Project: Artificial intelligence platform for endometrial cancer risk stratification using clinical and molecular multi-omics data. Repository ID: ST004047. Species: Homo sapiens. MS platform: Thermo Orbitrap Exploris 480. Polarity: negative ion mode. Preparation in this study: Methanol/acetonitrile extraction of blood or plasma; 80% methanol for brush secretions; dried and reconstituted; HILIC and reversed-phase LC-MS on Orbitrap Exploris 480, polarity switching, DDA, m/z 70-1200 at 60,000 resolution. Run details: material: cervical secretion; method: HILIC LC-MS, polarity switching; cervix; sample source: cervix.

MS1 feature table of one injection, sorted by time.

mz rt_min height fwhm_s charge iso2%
113.024 6.47 4.3e5 16 - -
331.072 6.47 3.8e5 5 - -
166.015 6.47 1.9e5 17 - -
85.030 6.48 2.8e5 36 - -
129.019 6.49 5.1e5 7 - -
408.162 6.49 1.4e5 7 - -
147.030 6.50 1.6e6 6 1 -
103.040 6.50 1.2e6 3 1 -
243.039 6.50 5.6e5 9 - -
280.995 6.50 4.7e5 9 - -
145.069 6.50 1.7e5 8 - -
320.930 6.50 1.5e5 8 - -
130.051 6.51 4.5e5 3 - -
193.035 6.52 1.1e6 9 1 -
189.088 6.52 5.9e5 8 - -
156.030 6.52 2.4e5 10 - -
211.997 6.52 1.4e5 5 - -
183.018 6.53 1.9e6 9 1 8
103.004 6.53 1.6e6 7 1 -
378.971 6.53 2.0e5 9 - -
404.999 6.53 1.6e5 7 - -
127.051 6.54 2.4e6 9 1 -
114.020 6.54 4.6e5 8 - -
130.051 6.54 4.6e5 3 - -
124.007 6.54 2.4e5 4 - -
101.072 6.54 1.5e5 9 - -
74.025 6.55 1.4e6 12 - -
329.087 6.55 1.1e6 7 1 6
313.113 6.55 4.3e5 6 - -
288.060 6.55 4.1e5 7 - -
246.013 6.55 4.0e5 9 - -
113.036 6.55 3.4e5 15 - -
109.041 6.55 3.1e5 12 - -
965.942 6.55 2.8e5 7 1 -
217.098 6.55 2.1e5 48 - -
146.059 6.55 1.9e5 7 - -
272.087 6.55 1.7e5 6 - -
171.078 6.55 1.7e5 12 - -
125.036 6.55 1.5e5 31 - -
103.040 6.56 1.1e6 9 - -
510.232 6.56 2.7e5 7 1 -
241.093 6.56 2.7e5 9 - -
131.046 6.58 1.0e6 10 - -
190.037 6.58 2.4e5 19 - -
327.181 6.59 1.6e6 21 1 3
309.171 6.59 9.7e5 33 - -
236.105 6.59 4.0e5 31 - -
283.130 6.59 3.8e5 18 - -
267.072 6.59 3.0e5 5 - -
326.197 6.59 2.4e5 23 - -
324.182 6.59 1.5e5 14 - -
104.035 6.60 2.4e6 9 1 -
78.959 6.61 3.2e5 7 - -
474.883 6.62 1.4e5 10 - -
293.176 6.63 3.9e5 39 - -
201.099 6.63 3.4e5 7 - -
308.187 6.63 1.8e5 22 - -
135.981 6.63 1.6e5 7 - -
310.174 6.64 1.9e5 23 - -
197.033 6.64 1.4e5 5 - -
278.929 6.65 2.6e5 6 - -
182.022 6.65 1.5e5 6 - -
654.863 6.65 1.4e5 4 - -
133.014 6.66 2.5e6 5 1 -
254.991 6.66 2.5e5 5 - -
360.932 6.66 1.9e5 3 - -
266.005 6.68 6.9e5 4 - -
184.002 6.68 6.2e5 3 - -
167.044 6.68 3.4e5 5 - -
230.039 6.68 2.4e5 4 - -
102.056 6.69 2.2e6 5 - -
126.905 6.69 6.9e5 16 - -
80.917 6.69 6.6e5 3 - -
262.955 6.69 4.4e5 4 - -
146.966 6.69 2.9e5 3 - -
182.032 6.69 2.8e5 4 - -
344.958 6.69 2.1e5 3 - -
178.815 6.69 2.0e5 5 - -
176.044 6.69 1.4e5 3 - -
128.035 6.70 2.8e6 5 - -
194.906 6.70 2.1e6 3 - -
78.919 6.70 6.7e5 5 - -
158.939 6.70 6.2e5 3 - -
117.929 6.70 6.1e5 4 - -
124.007 6.70 5.3e5 13 - -
236.953 6.70 4.0e5 4 - -
359.045 6.70 3.6e5 5 - -
348.008 6.70 2.7e5 4 - -
96.960 6.70 2.4e5 5 - -
118.927 6.70 1.6e5 3 - -
276.973 6.70 1.4e5 3 - -
95.952 6.70 1.4e5 3 - -
196.994 6.71 2.0e6 3 - -
154.947 6.71 2.0e6 3 - -
150.042 6.71 8.9e5 18 - -
132.923 6.71 5.6e5 4 - -
100.934 6.71 5.5e5 8 - -
100.040 6.71 2.9e5 7 - -
699.981 6.71 2.8e5 3 - -
520.001 6.71 2.6e5 4 - -
